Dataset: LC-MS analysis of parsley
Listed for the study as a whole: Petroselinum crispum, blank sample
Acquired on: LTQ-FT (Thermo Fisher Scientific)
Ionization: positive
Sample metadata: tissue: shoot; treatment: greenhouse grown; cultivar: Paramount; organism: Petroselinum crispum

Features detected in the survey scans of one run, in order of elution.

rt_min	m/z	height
45.59	534.3368	1.1e5
45.59	581.5960	9.2e4
45.59	526.2071	8.8e4
45.59	555.2782	8.3e4
45.59	650.0126	7.4e4
45.59	613.9006	6.4e4
45.59	690.6378	5.6e4
45.59	552.5178	5.2e4
45.59	479.1035	5.0e4
45.59	612.6469	5.0e4
45.59	595.1877	4.3e4
45.59	537.1454	3.7e4
45.59	565.1205	3.7e4
45.59	432.2456	3.6e4
45.59	432.2710	3.1e4
45.59	381.0508	2.9e4
45.59	334.8628	2.9e4
45.59	502.2900	2.7e4
45.62	289.0919	1.3e5
45.62	631.2089	1.1e5
45.62	581.5798	8.0e4
45.62	526.1932	7.9e4
45.62	650.0034	7.7e4
45.62	562.9522	6.6e4
45.62	962.2465	6.5e4
45.62	433.2602	6.0e4
45.62	516.9742	5.7e4
45.62	1124.1148	5.4e4
45.62	959.6800	5.3e4
45.62	480.4387	5.2e4
45.62	690.6272	5.1e4
45.62	552.4998	4.2e4
45.62	1122.3617	4.2e4
45.62	290.0871	3.9e4
45.62	509.1060	3.8e4
45.62	493.1319	3.6e4
45.62	442.0031	3.5e4
45.62	1125.8735	3.4e4
45.62	361.0949	3.2e4
45.62	525.2312	3.2e4
45.62	562.3801	3.2e4
45.62	563.8344	3.2e4
45.62	789.2763	2.9e4
45.62	341.1386	2.8e4
45.62	409.2647	2.8e4
45.62	861.2513	2.8e4
45.62	906.3615	2.7e4
45.65	665.2828	9.2e4
45.65	843.0976	7.4e4
45.65	629.3574	6.2e4
45.65	750.2049	6.1e4
45.65	967.4202	5.8e4
45.65	736.6598	5.5e4
45.65	481.1345	5.0e4
45.65	560.3225	4.6e4
45.65	673.2218	4.3e4
45.65	562.0729	4.3e4
45.65	677.0218	4.1e4
45.65	1127.6373	4.1e4
45.65	675.7504	4.0e4
45.65	1370.4236	3.9e4
45.65	847.0672	3.7e4
45.65	846.0712	3.4e4
45.65	249.0597	3.4e4
45.65	817.2670	3.2e4
45.65	839.1653	3.2e4
45.65	674.4839	2.9e4
45.65	518.0907	2.7e4
45.68	581.5689	1.0e5
45.68	526.1856	9.5e4
45.68	617.3205	9.1e4
45.68	649.9862	8.4e4
45.68	480.4321	7.0e4
45.68	613.8766	6.5e4
45.68	433.1132	5.9e4
45.68	747.0898	4.9e4
45.68	552.4913	4.9e4
45.68	748.6440	4.4e4
45.68	441.9969	4.0e4
45.68	409.2567	3.8e4
45.68	534.3232	3.5e4
45.68	488.1548	3.4e4
45.68	1004.5206	3.3e4
45.68	356.4501	3.2e4
45.68	483.0723	3.0e4
45.68	958.2752	3.0e4
45.71	581.5881	8.3e4
45.71	696.4389	7.7e4
45.71	442.0093	3.7e4
45.71	1353.9979	2.8e4
45.74	589.1926	1.2e5
45.74	649.9946	6.0e4
45.74	1104.9674	4.5e4
45.74	516.2082	4.2e4
45.74	849.9900	3.5e4
45.77	613.8862	5.4e4
45.77	1381.1772	5.2e4
45.77	690.6176	4.1e4
45.77	113.0333	3.7e4
45.81	522.2919	5.0e4
45.87	569.1868	3.3e4
45.87	561.1778	3.3e4
45.87	271.0602	2.8e4
45.90	566.1731	7.0e4
45.90	526.1677	3.9e4
45.90	581.5522	3.8e4
45.90	649.9732	3.3e4
45.93	690.6208	3.7e4
45.99	671.2559	5.6e4
45.99	1129.1888	4.2e4
45.99	482.2598	4.0e4
46.02	526.1777	5.3e4
46.02	480.4286	3.5e4
46.02	690.6097	3.3e4
46.06	581.5687	5.4e4
46.06	649.9857	4.7e4
46.06	482.2602	4.3e4
46.06	613.8762	3.6e4
46.06	736.6471	3.5e4
46.06	688.2823	2.9e4
46.06	1104.9512	2.9e4
46.09	1129.2423	1.2e5
46.09	484.2756	4.0e4
46.15	371.2067	7.2e4
46.15	484.2394	5.4e4
46.15	475.2179	3.2e4
46.18	681.1674	3.5e4
46.24	474.2914	7.2e4
46.24	725.1572	6.5e4
46.24	360.1655	6.1e4
46.24	609.2186	3.6e4
46.27	783.1995	7.2e4
46.27	611.2342	7.0e4
46.27	873.2100	4.7e4
46.27	506.2238	3.6e4
46.27	717.3135	3.1e4
46.29	503.1917	3.1e4
46.32	661.3471	5.2e4
46.32	526.1868	5.2e4
46.32	581.5726	5.2e4
46.32	803.2406	4.8e4
46.32	480.4323	3.5e4
46.32	843.2208	2.9e4
46.32	552.4956	2.8e4
46.34	581.5601	4.0e4
46.34	526.1757	3.8e4
46.37	411.1289	5.2e4
46.37	462.2340	4.7e4
46.37	874.2998	4.5e4
46.37	484.3122	3.0e4
46.40	599.3050	7.9e4
46.40	578.3602	7.8e4
46.40	467.2855	6.1e4
46.40	581.5826	5.8e4
46.40	526.1955	5.6e4
46.40	650.0021	5.1e4
46.40	480.4404	3.7e4
46.40	690.6266	3.4e4
46.40	476.2659	3.0e4
46.40	476.2711	3.0e4
46.40	578.3447	2.9e4
46.40	565.1268	2.8e4
46.43	459.2625	1.1e5
46.43	1023.3007	7.8e4
46.43	463.1240	7.2e4
46.43	526.1883	5.6e4
46.43	480.4344	3.7e4
46.43	690.6153	3.4e4
46.43	1104.9734	3.0e4
46.46	497.2185	1.4e5
46.46	695.2939	5.5e4
46.46	481.2443	5.5e4
46.46	531.3018	5.4e4
46.46	581.5914	5.0e4
46.46	650.0131	4.5e4
46.46	480.4456	3.8e4
46.46	613.9034	3.7e4
46.46	736.6767	3.4e4
46.46	552.5140	2.9e4
46.46	690.6376	2.8e4
46.49	504.3205	5.6e4
46.49	567.1621	4.1e4
46.49	613.8930	3.8e4
46.49	1381.2162	3.6e4
46.53	596.1537	6.1e4
46.56	595.1308	3.9e4
46.59	562.2137	8.7e4
46.59	1065.3111	4.6e4
46.59	699.3812	3.3e4
46.65	612.2504	7.5e4
46.68	307.1025	1.0e5
46.68	589.1921	4.2e4
46.68	425.0928	3.1e4
46.71	770.4572	9.1e4
46.74	813.2097	7.8e4
46.74	526.2048	3.4e4
46.77	398.2175	5.8e4
46.77	667.1303	5.7e4
46.77	845.4395	4.3e4
46.80	1261.3116	8.6e4
46.83	432.2629	2.8e4
46.87	508.2395	6.4e4
46.87	467.2854	3.8e4
46.93	595.1324	8.0e4
46.93	649.9804	3.0e4
46.93	1189.1980	2.9e4
46.93	596.1854	2.9e4
46.97	538.3597	3.8e4
46.97	581.5666	3.5e4
47.00	581.5926	4.2e4
47.03	598.1746	6.7e4
47.06	526.1875	4.4e4
47.09	486.2803	7.0e4
47.09	518.3179	4.9e4
47.09	643.3311	3.9e4
47.09	650.0158	3.6e4
47.09	596.1368	2.8e4
47.09	736.6879	2.8e4
47.12	526.2029	4.0e4
47.12	581.5995	3.6e4
47.12	523.3484	3.5e4
47.12	526.2100	3.5e4
47.12	650.0245	2.9e4
47.12	1381.2311	2.9e4
47.12	480.4523	2.8e4
47.15	581.5855	4.5e4
47.15	339.0922	3.5e4
47.15	613.8948	3.2e4
47.15	669.1676	3.2e4
47.17	548.3469	4.6e4
47.17	526.1959	4.5e4
47.17	649.9998	4.1e4
47.17	523.3159	3.4e4
47.17	480.4411	3.0e4
47.17	575.3283	2.9e4
47.20	498.2552	7.8e4
47.20	525.2708	4.5e4
47.20	503.2889	4.0e4
47.20	520.2870	3.5e4
47.20	736.6606	3.0e4
47.20	465.1397	2.9e4
47.24	510.2551	9.5e4
47.24	635.2722	4.0e4
47.24	1381.1985	2.7e4
47.27	535.1088	1.1e5
47.27	492.2446	4.3e4
47.27	526.1897	4.1e4
47.27	613.8863	3.0e4
47.27	480.4351	2.9e4
47.30	415.1714	2.8e4
47.33	1245.3168	8.1e4
47.33	783.1993	3.1e4
47.36	492.2443	4.4e4
47.36	1051.2585	3.3e4
47.40	477.1395	3.3e4
47.43	476.2494	5.3e4
47.43	1215.3070	4.5e4
47.46	701.3599	2.8e4
47.49	436.2180	5.8e4
47.49	663.2671	4.2e4
47.49	526.2295	3.3e4
47.49	372.2593	3.1e4
47.53	650.0448	3.1e4
47.53	845.4396	2.8e4
47.56	479.1188	9.3e4
47.56	593.2810	6.0e4
47.59	451.0872	6.5e4
47.59	581.6096	3.0e4
47.62	525.3637	6.4e4
47.67	342.2304	6.2e4
47.67	649.4012	5.7e4
47.67	476.2888	4.9e4
47.67	823.2657	3.7e4
47.67	997.3193	3.3e4
47.70	459.1499	3.5e4
47.70	666.4067	2.8e4
47.72	375.1552	3.1e4
47.78	865.2200	1.3e5
47.78	828.4631	3.6e4
47.78	586.2739	2.8e4
47.81	526.2103	3.6e4
47.81	997.2628	2.8e4
47.84	737.2303	8.7e4
47.84	569.2969	5.3e4
47.84	399.1653	4.9e4
47.84	592.3730	4.4e4
47.84	529.2925	3.1e4
47.87	636.3812	1.2e5
47.87	526.2174	4.1e4
47.87	592.3548	3.8e4
47.87	677.2830	3.6e4
47.90	464.2495	7.2e4
47.90	490.1924	6.9e4
47.90	542.2242	5.2e4
47.90	1083.2639	4.5e4
47.90	650.0107	4.5e4
47.90	567.3416	3.8e4
47.90	564.3124	3.8e4
47.93	681.1674	1.3e5
47.96	486.2552	1.2e5
47.96	436.2182	5.4e4
47.96	507.1865	5.4e4
47.96	492.2447	3.4e4
48.00	521.1298	7.3e4
48.00	1119.3793	4.0e4
48.00	339.0925	3.6e4
48.00	655.1775	3.3e4
48.00	1123.3178	2.9e4
48.00	1067.3267	2.9e4
48.03	130.2341	3.5e4
48.07	650.0010	5.2e4
48.09	736.6663	3.9e4
48.09	552.5017	3.3e4
48.14	581.6174	1.0e5
48.14	650.0427	8.9e4
48.14	641.3619	3.8e4
48.14	334.8716	3.2e4
48.17	690.6406	6.9e4
48.17	480.4464	6.4e4
48.17	409.2730	4.4e4
48.17	381.0477	3.9e4
48.17	502.2815	3.3e4
48.17	356.4630	3.2e4
48.17	651.2647	3.2e4
48.20	581.5933	1.0e5
48.20	650.0142	9.1e4
48.20	1381.2326	6.9e4
48.20	1122.3626	5.6e4
48.20	651.2237	4.7e4
48.20	130.4350	3.2e4
48.20	325.8330	3.0e4
48.20	271.0599	2.9e4
48.20	652.2021	2.9e4
48.20	560.7599	2.8e4
48.23	130.2341	1.0e5
48.23	442.0200	4.5e4
48.23	652.1874	4.4e4
48.23	656.1402	4.2e4
48.23	483.7203	4.0e4
48.23	646.2420	3.7e4
48.23	334.8663	3.6e4
48.23	519.1140	3.3e4
48.23	519.5863	3.2e4
48.23	650.1535	2.9e4
48.26	526.2071	1.2e5
48.26	964.8254	9.5e4
48.26	646.2239	9.1e4
48.26	613.9042	9.0e4
48.26	656.1595	8.6e4
48.26	480.4511	8.6e4
48.26	562.9517	8.0e4
48.26	614.7392	8.0e4
48.26	651.1035	7.6e4
48.26	552.5169	6.9e4
48.26	612.6472	6.8e4
48.26	526.1928	6.4e4
48.26	651.0933	5.8e4
48.26	1127.6352	5.8e4
48.26	561.1969	5.5e4
48.26	442.0148	5.5e4
48.26	847.0642	5.4e4
48.26	518.8376	5.1e4
48.26	839.1678	4.6e4
48.26	613.8918	4.6e4
48.26	480.4391	4.4e4
48.26	651.2339	4.3e4
48.26	641.3479	4.1e4
48.26	651.2442	3.9e4
48.26	502.2899	3.8e4
48.26	646.2063	3.4e4
48.26	652.1972	3.3e4
48.26	652.1922	3.3e4
48.26	661.2627	3.2e4
48.26	693.4290	3.2e4
48.26	966.1201	3.1e4
48.29	581.5990	1.3e5
48.29	843.0976	1.1e5
48.29	650.0203	1.0e5
48.29	962.2473	9.7e4
48.29	967.4176	8.9e4
48.29	517.7187	8.8e4
48.29	736.6810	8.1e4
48.29	1120.6164	7.9e4
48.29	750.2044	7.8e4
48.29	959.6825	7.4e4
48.29	516.9754	7.3e4
48.29	519.2117	6.7e4
48.29	1105.0010	6.6e4
48.29	481.1350	6.5e4
48.29	560.3236	6.3e4
48.29	1124.1148	6.1e4
48.29	747.0915	5.9e4
48.29	677.0200	5.8e4
48.29	654.3121	5.6e4
48.29	562.0729	5.6e4
48.29	518.4640	5.0e4
48.29	648.0260	5.0e4
48.29	1125.8723	4.9e4
48.29	409.2767	4.4e4
48.29	613.6914	4.4e4
